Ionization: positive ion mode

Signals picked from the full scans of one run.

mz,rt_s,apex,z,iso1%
824.275,385,2.3e1,-,-
139.994,385,1.2e1,-,-
873.154,385,4.9e1,1,64
186.955,385,4.8e1,-,-
177.048,385,1.9e1,-,-
547.286,386,1.2e1,-,-
111.984,387,2.9e1,-,-
111.520,388,8.7e0,-,-
143.966,388,7.1e0,-,-
182.977,388,1.3e1,-,-
729.190,389,3.1e1,-,-
159.968,389,1.2e1,-,-
405.116,390,1.4e1,-,-
143.955,391,8.1e0,-,-
169.981,391,2.4e1,-,-
186.960,392,5.4e1,-,-
112.013,392,2.3e1,-,-
111.519,392,8.7e0,-,-
110.016,394,2.0e1,-,-
171.996,394,1.9e1,-,-
154.990,395,1.6e1,-,-
139.981,395,1.4e1,-,-
114.973,395,1.2e1,-,-
117.929,395,9.3e0,-,-
113.017,395,6.1e0,-,-
111.524,396,1.0e1,-,-
241.884,396,1.2e1,-,-
143.040,397,1.3e1,-,-
100.508,397,1.8e1,-,-
117.962,397,1.3e1,-,-
141.960,398,5.2e1,-,-
114.969,398,1.0e1,-,-
549.291,398,2.3e1,-,-
115.963,399,1.6e1,-,-
102.014,399,1.3e1,-,-
158.005,401,2.9e1,-,-
102.092,401,1.2e1,-,-
158.001,402,3.4e1,-,-
156.968,402,1.1e1,-,-
115.967,403,2.0e1,-,-
169.978,403,1.9e1,-,-
111.987,404,2.5e1,-,-
142.963,404,8.1e0,-,-
130.009,404,1.7e1,-,-
186.959,405,4.9e1,-,-
171.991,405,1.6e1,-,-
143.040,405,8.6e0,-,-
139.991,406,1.3e1,-,-
208.936,407,1.0e1,-,-
154.990,409,2.3e1,-,-
111.986,410,2.2e1,-,-
102.014,410,1.6e1,-,-
139.023,410,6.1e0,-,-
117.936,410,1.1e1,-,-
141.964,411,5.2e1,-,-
112.016,411,3.6e1,-,-
130.008,411,1.6e1,-,-
201.009,411,7.1e0,-,-
186.960,414,5.3e1,-,-
169.976,414,1.8e1,-,-
599.165,415,1.2e1,-,-
186.956,415,3.9e1,1,10
158.003,416,2.8e1,-,-
100.510,416,1.6e1,-,-
111.982,417,3.0e1,-,-
154.994,417,2.0e1,-,-
149.954,417,1.0e1,-,-
169.979,418,2.1e1,-,-
126.969,418,8.1e0,-,-
126.955,419,8.1e0,-,-
139.989,420,1.5e1,-,-
557.161,421,1.7e1,-,-
497.143,423,4.6e1,-,-
130.008,423,1.7e1,-,-
159.969,423,1.6e1,-,-
139.029,423,6.1e0,-,-
715.059,424,1.2e1,-,-
143.039,424,1.1e1,-,-
117.957,424,1.0e1,-,-
158.006,425,3.1e1,-,-
169.977,426,1.7e1,-,-
171.992,426,1.5e1,-,-
154.998,427,1.7e1,-,-
100.509,427,1.5e1,-,-
234.023,427,7.1e0,-,-
111.516,428,8.5e0,-,-
171.996,428,2.0e1,-,-
529.143,428,1.2e1,-,-
367.192,429,2.7e1,-,-
159.118,429,1.9e1,-,-
387.155,429,1.9e1,-,-
167.145,429,8.1e0,-,-
385.153,429,4.6e1,-,-
267.067,429,2.7e1,-,-
908.293,429,9.1e0,-,-
681.397,430,3.4e1,-,-
257.192,430,3.2e1,-,-
177.126,430,2.7e1,-,-
241.886,430,1.2e1,-,-
692.350,430,9.7e0,-,-
365.142,430,3.8e1,-,-
679.432,430,1.6e1,-,-
307.086,431,3.2e1,-,-
126.956,431,8.1e0,-,-
182.977,432,1.4e1,-,-
102.014,432,1.4e1,-,-
135.111,432,1.3e1,-,-
149.954,433,1.1e1,-,-
143.956,434,1.2e1,-,-
498.137,434,7.1e0,-,-
145.935,434,1.5e1,-,-
139.988,434,1.4e1,-,-
113.019,435,8.1e0,-,-
102.010,436,1.5e1,-,-
169.981,437,1.9e1,-,-
141.961,438,4.9e1,-,-
660.133,438,8.1e0,-,-
117.967,438,6.2e0,-,-
115.967,438,2.3e1,-,-
112.962,438,1.6e1,-,-
110.018,440,2.4e1,-,-
153.981,440,8.1e0,-,-
130.011,441,1.8e1,-,-
159.962,441,1.2e1,-,-
184.981,441,1.2e1,-,-
113.014,441,7.1e0,-,-
112.517,442,7.1e0,-,-
127.038,444,9.1e0,-,-
159.967,444,1.9e1,-,-
473.124,444,1.1e1,-,-
171.992,445,1.3e1,-,-
241.882,445,1.5e1,-,-
158.005,446,2.2e1,-,-
231.055,448,7.1e0,-,-
130.012,448,1.7e1,-,-
111.985,449,2.6e1,-,-
111.516,449,1.4e1,-,-
115.965,450,2.0e1,-,-
153.992,450,7.1e0,-,-
100.009,450,7.1e0,-,-
123.113,451,8.9e0,-,-
169.981,451,1.9e1,-,-
285.058,451,1.7e1,-,-
158.003,452,2.9e1,-,-
100.509,452,2.1e1,-,-
323.078,452,3.0e1,-,-
130.006,453,1.6e1,-,-
182.984,453,1.5e1,-,-
139.991,453,1.5e1,-,-
102.010,454,1.0e1,-,-
149.133,454,5.1e1,-,-
159.118,454,2.4e1,-,-
171.992,454,1.8e1,-,-
117.960,454,9.7e0,-,-
213.151,455,3.5e1,-,-
177.130,455,3.4e1,-,-
167.144,455,1.4e1,-,-
117.071,455,6.1e0,-,-
387.169,455,4.9e1,-,-
362.289,455,3.3e1,-,-
308.097,455,2.2e1,-,-
145.935,456,1.3e1,-,-
112.955,456,8.1e0,-,-
143.036,456,6.1e0,-,-
196.146,456,2.3e1,-,-
325.106,456,8.7e0,-,-
267.066,457,2.9e1,-,-
365.206,457,7.2e0,-,-
213.145,457,2.3e1,-,-
186.959,458,3.9e1,-,-
278.219,458,3.0e1,-,-
169.978,459,1.8e1,-,-
113.020,459,6.1e0,-,-
115.962,459,1.9e1,-,-
111.520,459,9.1e0,-,-
112.017,460,3.0e1,-,-
139.987,460,1.8e1,-,-
143.963,460,1.1e1,-,-
485.241,461,5.4e1,-,-
453.275,461,5.4e1,1,40
237.147,461,2.5e1,-,-
100.509,461,1.5e1,-,-
481.229,461,1.4e1,-,-
119.086,462,3.9e1,-,-
487.237,462,2.0e1,-,-
107.086,462,9.9e0,-,-
117.959,462,8.1e0,-,-
273.081,462,3.8e1,1,32
135.116,462,2.9e1,-,-
239.068,462,2.6e1,-,-
105.068,462,1.8e1,-,-
169.984,462,1.4e1,-,-
536.150,462,1.4e1,-,-
141.963,463,4.3e1,-,-
145.930,463,1.0e1,-,-
137.133,463,2.8e1,-,-
158.005,463,2.0e1,-,-
121.100,464,2.0e1,-,-
309.108,464,1.7e1,-,-
133.100,464,2.7e1,-,-
297.107,465,1.0e1,-,-
102.086,465,7.4e0,-,-
100.508,466,1.9e1,-,-
130.003,467,1.2e1,-,-
117.966,467,7.1e0,-,-
111.988,469,3.0e1,-,-
112.956,469,1.3e1,-,-
130.009,470,1.5e1,-,-
153.980,470,6.9e0,-,-
111.984,470,3.1e1,-,-
100.009,470,8.8e0,-,-
156.975,471,1.0e1,-,-
112.016,471,4.0e1,-,-
145.929,472,1.5e1,-,-
186.957,473,5.3e1,-,-
258.889,473,1.1e1,-,-
111.520,474,1.5e1,-,-
114.971,474,1.2e1,-,-
184.988,475,1.3e1,-,-
301.254,475,2.4e1,-,-
568.329,475,1.5e1,-,-
102.096,475,8.9e0,-,-
567.312,476,4.6e1,-,-
638.234,476,3.0e1,-,-
100.506,476,1.9e1,-,-
115.966,477,2.5e1,-,-
130.005,477,1.5e1,-,-
112.519,477,1.1e1,-,-
169.979,477,1.8e1,-,-
102.014,477,1.1e1,-,-
547.303,478,7.4e0,-,-
567.317,479,4.3e1,1,33
130.010,479,1.6e1,-,-
114.973,479,1.4e1,-,-
531.290,480,1.8e1,-,-
109.018,481,7.0e0,-,-
169.971,484,1.6e1,-,-
241.887,484,1.7e1,-,-
303.876,484,8.1e0,-,-
111.988,485,2.4e1,-,-
145.933,485,1.9e1,-,-
139.989,485,1.8e1,-,-
115.967,486,2.6e1,-,-
159.962,486,1.5e1,-,-
117.964,486,9.0e0,-,-
114.960,486,8.1e0,-,-
143.038,488,8.1e0,-,-
165.982,488,7.1e0,-,-
143.972,488,8.1e0,-,-
112.958,489,1.7e1,-,-
154.993,489,2.4e1,-,-
158.004,491,2.7e1,-,-
115.964,491,2.4e1,-,-
171.990,491,1.9e1,-,-
231.953,491,6.1e0,-,-
149.026,491,1.5e1,-,-
236.946,493,1.2e1,-,-
113.011,493,7.1e0,-,-
126.957,493,8.1e0,-,-
258.892,494,1.1e1,-,-
102.018,494,1.3e1,-,-
228.193,495,3.4e1,-,-
127.968,495,9.1e0,-,-
140.992,495,8.2e0,-,-
139.988,495,2.1e1,-,-
112.516,495,1.0e1,-,-
113.017,496,1.0e1,-,-
182.988,498,2.2e1,-,-
102.131,498,6.1e0,-,-
176.974,499,7.2e0,-,-
241.887,499,1.9e1,-,-
228.199,500,3.9e1,-,-
184.979,500,1.4e1,-,-
114.972,500,1.1e1,-,-
102.009,501,1.2e1,-,-
143.963,501,1.6e1,-,-
130.009,502,2.1e1,-,-
111.520,503,1.4e1,-,-
236.940,503,1.3e1,-,-
100.011,503,8.1e0,-,-
158.153,504,7.6e0,-,-
127.974,504,7.1e0,-,-
102.005,504,7.1e0,-,-
111.984,505,2.5e1,-,-
159.974,505,1.2e1,-,-
141.002,505,8.7e0,-,-
141.959,506,4.8e1,-,-
117.960,506,1.1e1,-,-
366.139,507,9.1e0,-,-
137.986,507,7.1e0,-,-
117.932,509,8.1e0,-,-
102.011,510,1.6e1,-,-
114.970,510,2.2e1,-,-
158.002,511,3.0e1,-,-
143.042,511,6.2e0,-,-
165.985,512,1.0e1,-,-
154.989,512,2.3e1,-,-
182.976,513,1.7e1,-,-
100.509,513,2.2e1,-,-
153.983,514,7.1e0,-,-
208.943,514,7.1e0,-,-
243.885,514,7.1e0,-,-
102.093,514,6.9e0,-,-
111.519,515,1.6e1,-,-
141.962,515,5.0e1,-,-
110.018,517,3.4e1,-,-
130.009,517,2.2e1,-,-
158.004,517,3.1e1,-,-
112.016,518,5.2e1,-,-
115.966,518,1.9e1,-,-
154.990,519,2.4e1,-,-
112.961,520,2.1e1,-,-
114.968,520,1.5e1,-,-
140.991,520,1.1e1,-,-
111.517,522,1.4e1,-,-
139.990,522,2.3e1,-,-
145.930,522,1.3e1,-,-
102.091,522,1.0e1,-,-
137.984,523,7.1e0,-,-
199.982,523,6.1e0,-,-
113.065,524,9.1e0,-,-
258.887,524,1.0e1,-,-
141.962,525,5.1e1,-,-
113.016,525,8.1e0,-,-
147.967,525,6.8e0,-,-
176.966,525,6.1e0,-,-
143.958,527,1.5e1,-,-
112.516,528,9.1e0,-,-
144.987,528,6.6e0,-,-
241.887,529,2.0e1,-,-
111.983,530,2.3e1,-,-
102.028,530,9.1e0,-,-
141.960,531,5.1e1,-,-
143.963,531,1.3e1,-,-
169.978,532,2.1e1,-,-
154.985,532,1.9e1,-,-
184.991,532,1.4e1,-,-
158.003,533,2.9e1,-,-
112.955,533,1.4e1,-,-
165.979,533,8.1e0,-,-
102.017,533,1.3e1,-,-
334.233,533,1.2e1,-,-
115.965,534,2.4e1,-,-
288.291,534,1.1e1,-,-
145.922,534,1.2e1,-,-
140.991,534,8.1e0,-,-
117.956,535,8.5e0,-,-
139.986,537,2.4e1,-,-
102.011,537,1.0e1,-,-
115.968,538,1.6e1,-,-
145.929,538,1.6e1,-,-
111.520,538,1.4e1,-,-
158.001,539,3.1e1,-,-
186.959,539,4.8e1,-,-
130.969,540,5.2e1,-,-
112.958,540,1.7e1,-,-
100.009,540,1.0e1,-,-
141.961,541,5.0e1,-,-
125.960,541,9.1e0,-,-
126.951,541,8.1e0,-,-
169.975,542,1.3e1,-,-
158.005,542,2.9e1,-,-
102.090,543,9.1e0,-,-
420.229,543,9.1e0,-,-
159.967,543,1.6e1,-,-
100.508,544,2.1e1,-,-
410.160,544,1.5e1,-,-
112.519,544,1.3e1,-,-
171.994,544,1.3e1,-,-
114.966,544,8.1e0,-,-
141.958,545,4.5e1,-,-
475.253,545,2.7e1,-,-
488.256,545,1.5e1,-,-
112.955,545,1.4e1,-,-
426.131,545,1.1e1,-,-
145.948,545,8.3e0,-,-
126.961,545,8.1e0,-,-
102.016,546,1.1e1,-,-
236.946,546,8.1e0,-,-
122.069,547,7.1e0,-,-
182.974,547,2.6e1,-,-
488.264,548,2.0e1,-,-
119.050,549,9.1e0,-,-
141.958,550,4.7e1,-,-
425.130,550,3.5e1,-,-
440.086,550,1.0e1,-,-
486.094,551,3.6e1,-,-
826.245,551,7.1e0,-,-
267.126,551,5.3e1,-,-
112.959,551,1.6e1,-,-
102.091,552,9.1e0,-,-
131.974,552,6.2e0,-,-
141.961,554,5.2e1,-,-
100.508,554,2.3e1,-,-
288.287,554,1.8e1,-,-
236.942,554,7.1e0,-,-
156.961,554,7.1e0,-,-
159.969,555,1.8e1,-,-
165.984,555,7.1e0,-,-
143.963,555,1.6e1,-,-
